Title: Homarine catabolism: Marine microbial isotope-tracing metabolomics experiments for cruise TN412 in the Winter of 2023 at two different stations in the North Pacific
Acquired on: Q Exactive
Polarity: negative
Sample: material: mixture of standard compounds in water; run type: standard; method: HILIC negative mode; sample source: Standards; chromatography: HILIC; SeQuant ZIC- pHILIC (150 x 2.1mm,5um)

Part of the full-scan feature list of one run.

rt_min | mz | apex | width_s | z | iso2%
2.55 | 252.100 | 6.6e4 | 10 | - | -
2.55 | 123.038 | 5.2e4 | 7 | - | -
2.55 | 336.328 | 5.2e4 | 14 | - | -
2.58 | 61.017 | 2.5e5 | 6 | - | -
2.60 | 199.098 | 5.4e4 | 8 | - | -
2.63 | 61.036 | 7.9e4 | 51 | - | -
2.64 | 115.014 | 9.4e4 | 22 | - | -
2.64 | 100.003 | 6.9e4 | 35 | - | -
2.67 | 135.038 | 9.0e4 | 18 | - | -
2.67 | 215.105 | 8.5e4 | 15 | - | -
2.67 | 251.105 | 7.9e4 | 15 | - | -
2.67 | 147.075 | 7.7e4 | 8 | - | -
2.67 | 85.003 | 6.2e4 | 17 | - | -
2.67 | 96.976 | 5.9e4 | 7 | - | -
2.67 | 69.016 | 5.7e4 | 6 | - | -
2.67 | 178.081 | 4.8e4 | 8 | - | -
2.69 | 134.071 | 4.5e5 | 8 | - | -
2.69 | 134.046 | 2.9e5 | 9 | - | -
2.69 | 150.030 | 2.7e5 | 44 | - | -
2.69 | 104.024 | 2.6e5 | 10 | - | -
2.69 | 103.029 | 1.0e5 | 33 | - | -
2.69 | 149.071 | 9.0e4 | 20 | - | -
2.69 | 266.116 | 8.5e4 | 11 | - | -
2.69 | 61.027 | 8.5e4 | 20 | - | -
2.69 | 177.041 | 8.3e4 | 15 | - | -
2.69 | 214.110 | 7.2e4 | 12 | - | -
2.69 | 165.022 | 7.0e4 | 13 | - | -
2.69 | 92.013 | 6.2e4 | 22 | - | -
2.69 | 153.077 | 5.4e4 | 9 | - | -
2.69 | 129.030 | 5.2e4 | 7 | - | -
2.69 | 106.060 | 5.1e4 | 37 | - | -
2.69 | 215.069 | 4.9e4 | 31 | - | -
2.69 | 281.053 | 4.9e4 | 24 | - | -
2.70 | 172.051 | 8.1e4 | 25 | - | -
2.70 | 184.007 | 7.6e4 | 55 | - | -
2.70 | 112.998 | 7.2e4 | 16 | - | -
2.70 | 195.067 | 7.1e4 | 9 | - | -
2.70 | 264.100 | 5.6e4 | 16 | - | -
2.70 | 93.019 | 5.1e4 | 9 | - | -
2.72 | 210.059 | 1.7e5 | 30 | - | -
2.72 | 160.087 | 6.3e4 | 18 | - | -
2.73 | 138.030 | 1.6e5 | 16 | - | -
2.73 | 139.070 | 5.4e4 | 12 | - | -
2.73 | 283.638 | 4.9e4 | 27 | - | -
2.75 | 84.019 | 2.5e5 | 86 | - | -
2.75 | 124.059 | 1.0e5 | 23 | - | -
2.75 | 174.086 | 7.3e4 | 27 | - | -
2.75 | 96.032 | 6.6e4 | 18 | - | -
2.75 | 110.037 | 5.9e4 | 16 | - | -
2.75 | 246.100 | 4.9e4 | 10 | - | -
2.76 | 151.023 | 1.5e5 | 23 | - | -
2.76 | 114.935 | 8.5e4 | 8 | - | -
2.76 | 96.019 | 7.4e4 | 21 | - | -
2.76 | 64.005 | 7.4e4 | 41 | - | -
2.76 | 253.085 | 6.7e4 | 12 | - | -
2.76 | 231.100 | 6.1e4 | 9 | - | -
2.78 | 207.088 | 7.8e4 | 58 | - | -
2.78 | 105.032 | 7.2e4 | 36 | - | -
2.78 | 241.121 | 6.2e4 | 7 | - | -
2.79 | 197.058 | 5.6e4 | 6 | - | -
2.81 | 219.088 | 7.0e4 | 15 | - | -
2.81 | 218.068 | 6.7e4 | 21 | - | -
2.81 | 93.020 | 6.5e4 | 15 | - | -
2.81 | 114.935 | 6.3e4 | 6 | - | -
2.81 | 269.116 | 6.1e4 | 6 | - | -
2.82 | 161.046 | 2.9e5 | 34 | - | -
2.82 | 113.035 | 1.7e5 | 40 | - | -
2.82 | 175.098 | 9.0e4 | 7 | - | -
2.82 | 242.087 | 6.2e4 | 21 | - | -
2.84 | 61.017 | 4.6e5 | 4 | - | -
2.84 | 199.170 | 5.6e4 | 11 | - | -
2.84 | 84.021 | 4.9e4 | 23 | - | -
2.87 | 100.985 | 2.7e5 | 171 | - | -
2.87 | 263.065 | 1.3e5 | 27 | - | -
2.87 | 61.027 | 8.3e4 | 43 | - | -
2.88 | 239.140 | 5.1e4 | 16 | - | -
2.88 | 203.057 | 4.9e4 | 11 | - | -
2.90 | 154.087 | 6.5e4 | 22 | - | -
2.91 | 116.933 | 5.6e4 | 17 | - | -
2.91 | 166.098 | 5.1e4 | 12 | - | -
2.93 | 83.032 | 8.2e4 | 65 | - | -
2.93 | 153.066 | 6.0e4 | 10 | - | -
2.95 | 134.046 | 1.6e5 | 4 | - | -
2.95 | 72.992 | 9.1e4 | 8 | - | -
2.95 | 220.084 | 7.1e4 | 19 | - | -
2.95 | 215.069 | 6.3e4 | 6 | - | -
2.95 | 85.003 | 5.7e4 | 8 | - | -
2.95 | 147.075 | 5.4e4 | 14 | - | -
2.96 | 238.085 | 5.6e4 | 12 | - | -
2.98 | 227.105 | 1.4e5 | 25 | - | -
2.98 | 303.058 | 7.2e4 | 10 | - | -
2.98 | 226.110 | 7.0e4 | 25 | - | -
2.98 | 190.081 | 6.1e4 | 5 | - | -
2.99 | 256.236 | 1.3e5 | 55 | - | -
2.99 | 264.101 | 5.8e4 | 18 | - | -
2.99 | 199.098 | 5.7e4 | 25 | - | -
2.99 | 212.017 | 5.0e4 | 11 | - | -
3.01 | 217.109 | 6.8e4 | 16 | - | -
3.01 | 202.110 | 5.4e4 | 5 | - | -
3.04 | 241.083 | 3.7e5 | 37 | - | -
